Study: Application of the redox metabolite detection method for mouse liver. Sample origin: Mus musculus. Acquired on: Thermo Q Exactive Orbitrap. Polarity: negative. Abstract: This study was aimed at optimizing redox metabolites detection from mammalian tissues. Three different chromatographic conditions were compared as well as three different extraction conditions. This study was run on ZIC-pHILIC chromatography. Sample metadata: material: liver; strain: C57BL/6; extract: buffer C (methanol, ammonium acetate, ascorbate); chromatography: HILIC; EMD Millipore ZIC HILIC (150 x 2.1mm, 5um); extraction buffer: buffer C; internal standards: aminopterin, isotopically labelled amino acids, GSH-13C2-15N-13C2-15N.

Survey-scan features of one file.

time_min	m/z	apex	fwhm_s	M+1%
9.39	103.040	5.8e4	69	-
9.39	475.055	4.7e4	7	-
9.39	93.018	4.4e4	7	-
9.39	278.002	4.3e4	16	-
9.39	425.088	3.5e4	11	-
9.39	177.040	3.0e4	7	-
9.39	153.092	2.8e4	24	-
9.39	325.078	2.7e4	9	-
9.39	349.059	2.4e4	6	-
9.39	682.132	2.3e4	12	-
9.41	153.036	1.4e5	7	-
9.41	969.192	1.0e5	12	43
9.41	578.090	7.4e4	9	-
9.41	74.025	7.2e4	7	-
9.41	371.066	5.0e4	26	-
9.41	127.076	4.1e4	7	-
9.41	356.060	3.7e4	9	-
9.41	600.070	2.6e4	6	-
9.44	504.091	1.0e5	9	24
9.44	103.999	4.7e4	15	-
9.44	154.947	3.9e4	12	-
9.44	220.147	3.3e4	7	-
9.44	171.006	2.5e4	7	-
9.44	140.035	2.4e4	6	-
9.44	526.073	2.4e4	7	-
9.46	278.998	1.5e5	24	-
9.46	96.977	8.8e4	12	-
9.46	344.033	8.3e4	19	-
9.46	760.162	7.0e4	9	-
9.46	782.143	5.8e4	6	-
9.46	326.188	5.0e4	28	-
9.46	341.109	4.4e4	7	-
9.46	675.126	3.8e4	7	-
9.46	142.051	3.6e4	12	-
9.46	654.144	2.8e4	15	-
9.46	434.091	2.6e4	9	-
9.46	347.043	2.5e4	4	-
9.46	459.327	2.3e4	10	-
9.49	309.084	6.3e4	12	-
9.49	964.213	5.8e4	13	-
9.49	330.055	5.8e4	16	-
9.49	305.933	4.2e4	6	-
9.49	299.025	3.4e4	10	-
9.49	333.060	3.2e4	8	-
9.49	289.070	3.1e4	10	-
9.49	254.066	3.0e4	6	-
9.49	306.216	2.8e4	4	-
9.49	107.050	2.7e4	16	-
9.49	254.072	2.6e4	7	-
9.49	277.145	2.6e4	15	-
9.49	225.186	2.6e4	6	-
9.51	653.141	1.0e5	15	-
9.51	135.541	1.9e5	13	-
9.51	74.025	1.3e5	6	-
9.51	615.159	1.1e5	12	-
9.51	325.097	9.8e4	10	-
9.51	482.108	8.6e4	12	23
9.51	153.997	7.1e4	77	-
9.51	262.087	5.9e4	14	-
9.51	631.180	5.1e4	9	-
9.51	942.233	4.8e4	9	-
9.51	215.092	3.5e4	12	-
9.51	260.088	3.4e4	15	-
9.51	242.221	2.8e4	4	-
9.51	135.056	2.8e4	10	-
9.51	363.992	2.7e4	4	-
9.51	638.145	2.7e4	12	-
9.51	131.071	2.6e4	9	-
9.51	93.019	2.6e4	9	-
9.51	223.134	2.4e4	12	-
9.51	367.991	2.3e4	6	-
9.53	651.112	9.2e4	13	-
9.53	328.047	6.0e4	9	-
9.54	143.046	1.7e5	15	-
9.54	76.521	1.4e5	15	-
9.54	177.034	1.3e5	12	-
9.54	197.057	1.3e5	13	-
9.54	179.046	1.2e5	16	-
9.54	141.067	7.4e4	16	-
9.54	171.078	7.3e4	22	-
9.54	481.101	7.2e4	16	-
9.54	210.088	6.0e4	13	-
9.54	673.093	5.2e4	14	-
9.54	490.094	5.1e4	11	-
9.54	274.104	5.0e4	12	-
9.54	361.996	4.3e4	15	-
9.54	321.130	4.2e4	16	-
9.54	499.107	4.0e4	15	-
9.54	117.056	3.9e4	15	-
9.54	113.061	3.7e4	37	-
9.54	516.114	3.7e4	10	-
9.54	304.061	2.9e4	18	-
9.54	392.065	2.8e4	22	-
9.54	340.203	2.7e4	6	-
9.54	154.087	2.6e4	13	-
9.54	70.573	2.5e4	9	-
9.54	125.036	2.5e4	9	-
9.54	454.114	2.3e4	12	-
9.54	653.115	2.2e4	9	-
9.55	344.024	1.3e5	15	-
9.56	153.067	1.6e5	13	-
9.56	100.986	1.6e5	70	-
9.56	153.533	1.4e5	13	-
9.56	228.099	1.1e5	12	-
9.56	185.057	1.0e5	15	-
9.56	86.025	4.7e4	13	-
9.56	185.118	4.6e4	13	-
9.56	616.164	3.1e4	11	-
9.56	652.115	3.1e4	13	-
9.56	144.013	2.8e4	10	-
9.56	221.182	2.6e4	8	-
9.56	102.028	2.5e4	6	-
9.58	306.106	1.0e5	11	-
9.58	231.044	3.7e4	12	-
9.58	473.114	2.4e4	13	-
9.58	657.128	1.6e5	15	22
9.58	378.098	1.4e5	11	-
9.58	254.078	1.3e5	12	-
9.58	160.007	9.2e4	13	-
9.58	286.060	9.0e4	15	-
9.58	350.040	8.0e4	18	-
9.58	167.046	5.3e4	12	-
9.58	172.143	4.8e4	199	-
9.58	382.101	4.7e4	11	-
9.58	155.071	3.9e4	15	-
9.58	149.097	3.9e4	218	-
9.58	264.109	3.5e4	14	-
9.58	410.051	3.0e4	10	-
9.58	239.140	2.8e4	6	-
9.58	169.062	2.8e4	9	-
9.58	294.180	2.7e4	6	-
9.58	70.574	2.6e4	9	-
9.58	366.006	2.4e4	10	-
9.58	166.051	2.3e4	6	-
9.58	572.233	2.2e4	9	-
9.60	498.104	1.8e5	13	-
9.60	337.078	5.8e4	21	-
9.61	166.029	1.5e5	19	-
9.61	418.070	1.5e5	9	-
9.61	157.087	9.9e4	547	-
9.61	192.043	7.4e4	15	-
9.61	306.111	6.7e4	4	-
9.61	345.087	6.2e4	19	-
9.61	460.025	6.0e4	9	-
9.61	266.940	4.5e4	13	-
9.61	364.995	4.4e4	7	-
9.61	356.977	4.3e4	15	-
9.61	679.110	3.9e4	6	-
9.61	328.973	3.8e4	8	-
9.61	116.035	3.6e4	62	-
9.61	372.971	3.5e4	17	-
9.61	96.985	3.2e4	15	-
9.61	291.048	3.0e4	9	-
9.61	199.098	2.9e4	7	-
9.61	488.028	2.6e4	4	-
9.61	303.013	2.4e4	5	-
9.61	211.134	2.2e4	6	-
9.63	188.963	1.3e5	12	-
9.63	285.002	8.6e4	10	-
9.63	306.033	3.6e4	4	-
9.63	154.947	3.3e4	22	-
9.63	159.066	3.2e4	42	-
9.63	266.151	3.1e4	6	-
9.63	88.988	2.8e4	6	-
9.63	149.010	2.7e4	24	-
9.63	520.085	2.6e4	10	-
9.63	105.056	2.3e4	7	-
9.65	440.052	1.6e5	9	-
9.65	497.094	5.0e4	8	-
9.66	521.133	1.0e5	8	-
9.66	146.039	6.6e4	6	-
9.66	228.205	4.4e4	16	-
9.66	166.041	3.4e4	135	-
9.66	94.993	2.9e4	22	-
9.66	282.945	2.4e4	6	-
9.66	390.982	2.4e4	18	-
9.68	462.034	6.8e4	7	-
9.68	543.114	5.5e4	9	-
9.68	475.112	3.1e4	9	-
9.68	309.174	2.5e4	12	-
9.68	280.021	1.4e5	8	-
9.68	491.077	4.0e4	6	-
9.68	279.537	3.5e4	10	-
9.68	201.113	3.3e4	12	-
9.68	243.027	3.2e4	9	-
9.68	413.081	3.2e4	13	-
9.68	156.943	3.1e4	6	-
9.68	116.080	3.0e4	242	-
9.68	213.017	2.2e4	13	-
9.68	244.960	2.2e4	6	-
9.70	468.130	6.7e4	12	26
9.71	315.081	1.6e5	8	15
9.71	560.082	1.6e5	9	20
9.71	339.200	1.3e5	25	27
9.71	152.060	8.8e4	13	-
9.71	175.017	8.3e4	11	-
9.71	208.020	7.1e4	12	-
9.71	557.082	6.8e4	15	-
9.71	335.075	6.5e4	12	-
9.71	332.063	6.3e4	2	-
9.71	337.063	5.4e4	8	-
9.71	297.153	5.2e4	18	-
9.71	142.999	5.0e4	13	-
9.71	130.051	4.6e4	18	-
9.71	184.002	4.1e4	11	-
9.71	302.003	4.0e4	5	-
9.71	137.967	3.5e4	9	-
9.71	186.026	3.4e4	12	-
9.71	344.060	3.2e4	6	-
9.71	198.954	3.1e4	8	-
9.71	159.030	2.9e4	8	-
9.71	488.162	2.7e4	8	-
9.71	519.076	2.6e4	6	-
9.71	353.028	2.5e4	5	-
9.71	184.961	2.3e4	6	-
9.71	189.004	2.2e4	11	-
9.73	348.024	2.3e4	5	-
9.73	129.039	8.6e4	16	-
9.73	202.004	8.5e4	11	-
9.73	123.902	6.6e4	64	-
9.73	262.093	6.3e4	9	-
9.73	383.084	5.5e4	6	-
9.73	146.025	5.5e4	226	-
9.73	267.072	4.5e4	16	-
9.73	150.002	4.2e4	153	-
9.73	137.024	4.1e4	91	-
9.73	147.043	4.0e4	15	-
9.73	331.047	3.8e4	8	-
9.73	93.019	3.7e4	9	-
9.73	254.015	3.3e4	8	-
9.73	107.050	3.3e4	26	-
9.73	166.023	2.9e4	24	-
9.73	157.051	2.3e4	11	-
9.73	692.044	2.3e4	8	-
9.76	218.067	2.0e5	12	-
9.76	423.030	1.0e5	12	20
9.76	146.053	8.7e4	5	-
9.76	166.054	7.8e4	37	-
9.76	351.094	6.9e4	5	-
9.76	236.031	6.0e4	12	-
9.76	301.066	4.6e4	6	-
9.76	320.063	3.9e4	9	-
9.76	329.112	3.3e4	5	-
9.76	187.061	3.2e4	21	-
9.76	397.116	3.2e4	6	-
9.76	294.052	3.2e4	6	-
9.76	146.018	3.0e4	11	-
9.76	533.136	3.0e4	9	-
9.76	338.073	2.9e4	11	-
9.76	165.997	2.7e4	16	-
9.76	223.077	2.6e4	8	-
9.76	126.020	2.5e4	21	-
9.76	168.013	2.4e4	13	-
9.76	435.079	2.3e4	8	-
9.78	248.518	5.1e4	13	-
9.78	362.024	2.3e4	6	-
9.78	90.971	1.7e5	65	-
9.78	580.048	1.2e5	10	25
9.78	498.043	1.1e5	13	15
9.78	137.041	6.5e4	15	-
9.78	390.081	6.5e4	12	-
9.78	99.045	4.6e4	31	-
9.78	232.925	3.6e4	8	-
9.78	183.103	3.5e4	15	-
9.78	500.072	3.5e4	9	-
9.78	301.966	3.0e4	11	-
9.78	337.042	2.7e4	12	-
9.78	265.164	2.5e4	4	-
9.78	304.981	2.5e4	8	-
9.78	74.994	2.4e4	11	-
9.80	318.060	4.1e4	6	-
9.81	478.091	1.7e5	11	19
9.81	371.084	9.2e4	3	-
9.81	351.058	8.7e4	3	-
9.81	340.042	8.5e4	7	-
9.81	220.065	8.0e4	15	-
9.81	286.060	7.7e4	3	-
9.81	332.063	7.0e4	3	-
9.81	154.012	5.8e4	15	-
9.81	741.133	5.0e4	7	-
9.81	112.040	4.8e4	28	-
9.81	340.125	4.4e4	3	-
9.81	122.033	4.0e4	18	-
9.81	116.960	3.0e4	19	-
9.81	504.077	2.4e4	6	-
9.81	390.049	2.3e4	7	-
9.81	139.076	2.2e4	7	-
9.81	394.067	2.2e4	3	-
9.83	348.042	7.2e4	6	-
9.83	160.062	2.0e5	15	-
9.83	386.063	1.4e5	8	14
9.83	272.955	4.8e4	10	-
9.83	279.030	4.6e4	6	-
9.83	394.966	3.4e4	5	-
9.83	221.067	2.6e4	18	-
9.83	226.049	2.3e4	6	-
9.83	280.236	2.2e4	31	-
9.85	248.984	1.5e5	17	-
9.85	317.028	3.1e4	13	-
9.85	326.961	2.7e4	15	-
9.86	560.070	1.7e5	10	14
9.86	752.065	9.3e4	12	-
9.86	326.026	5.9e4	10	-
9.86	397.131	5.4e4	16	-
9.86	548.068	5.2e4	9	-
9.86	114.020	5.1e4	16	-
9.86	127.999	4.9e4	50	-
9.86	468.033	4.6e4	10	-
9.86	95.962	4.3e4	12	-
9.86	280.036	3.6e4	6	-
9.86	93.019	2.9e4	6	-
9.86	163.113	2.9e4	30	-
9.86	205.961	2.8e4	7	-
9.86	111.045	2.7e4	6	-
9.86	262.153	2.4e4	7	-
9.88	278.529	1.6e5	13	-
9.88	122.985	1.1e5	13	-
9.88	304.044	1.1e5	9	-
9.88	205.160	9.1e4	399	-
9.88	152.012	6.4e4	13	-
9.88	168.043	5.1e4	9	-
9.88	123.009	3.6e4	28	-
9.88	141.019	3.6e4	16	-
9.88	232.981	3.5e4	7	-
9.88	148.044	3.2e4	15	-
9.88	114.056	3.2e4	15	-
9.88	552.981	2.9e4	7	-
9.88	362.990	2.6e4	12	-
9.88	380.977	2.5e4	10	-
9.88	234.158	2.4e4	9	-
9.88	248.946	2.3e4	15	-
9.91	526.086	1.7e5	9	9
9.91	131.083	1.5e5	18	-
9.91	174.088	1.4e5	16	-
9.91	223.028	9.0e4	57	-
9.91	472.063	8.4e4	11	8
9.91	513.123	7.0e4	15	23
9.91	384.977	6.4e4	11	-
9.91	331.126	6.1e4	10	-
9.91	93.001	4.1e4	36	-
9.91	376.055	3.9e4	9	-
9.91	154.087	3.7e4	21	-
9.91	355.076	3.6e4	9	-
9.91	241.145	3.4e4	32	-
9.91	194.082	3.4e4	74	-
9.91	109.041	3.1e4	15	-
9.91	249.171	2.9e4	13	-
9.91	396.038	2.8e4	7	-
9.91	94.993	2.4e4	12	-
9.93	698.103	6.9e4	8	12
9.93	423.009	5.3e4	15	-
9.93	250.973	5.1e4	11	-
9.93	380.967	3.3e4	11	-
9.93	515.034	1.6e5	8	-
9.93	304.115	1.6e5	13	18
9.93	382.048	1.3e5	14	-
9.93	365.038	1.2e5	15	-
9.93	226.964	1.0e5	15	-
9.93	218.031	8.9e4	35	-
9.93	212.963	8.4e4	18	-
9.93	152.996	7.5e4	11	-
9.93	404.991	6.1e4	7	-
9.93	720.085	5.1e4	7	-
9.93	518.070	5.1e4	10	-
9.93	475.063	3.9e4	6	-
9.93	387.015	3.6e4	9	-
9.93	497.198	3.4e4	8	52
9.93	122.033	2.8e4	11	-
9.93	319.044	2.6e4	8	-
9.93	299.044	2.6e4	6	-
9.93	291.160	2.2e4	4	-
9.95	307.115	4.8e4	4	-
9.95	437.162	3.7e4	6	-
9.95	412.079	2.5e4	9	-
9.96	393.049	1.7e5	3	11
9.96	413.075	1.6e5	3	-
9.96	371.020	1.6e5	13	-
9.96	379.069	1.6e5	3	-
9.96	366.966	1.2e5	10	-
9.96	351.006	1.0e5	8	-
9.96	367.065	9.5e4	4	-
9.96	374.042	8.6e4	3	-
9.96	709.033	7.1e4	10	-
9.96	394.068	6.7e4	3	-
9.96	303.049	6.6e4	5	-
9.96	210.986	5.3e4	15	-
9.96	386.982	5.1e4	15	-
9.96	274.980	5.0e4	15	-
9.96	326.188	4.5e4	7	-
9.96	388.034	4.0e4	5	-
9.96	208.962	3.5e4	11	-
9.96	335.041	3.4e4	7	-
9.96	546.099	3.4e4	10	-
9.96	483.183	3.3e4	7	-
9.96	296.021	3.2e4	4	-
9.96	364.991	3.1e4	6	-
9.96	392.052	2.8e4	6	-
9.96	162.049	2.7e4	9	-
9.96	350.010	2.3e4	9	-
9.96	408.060	2.2e4	6	-
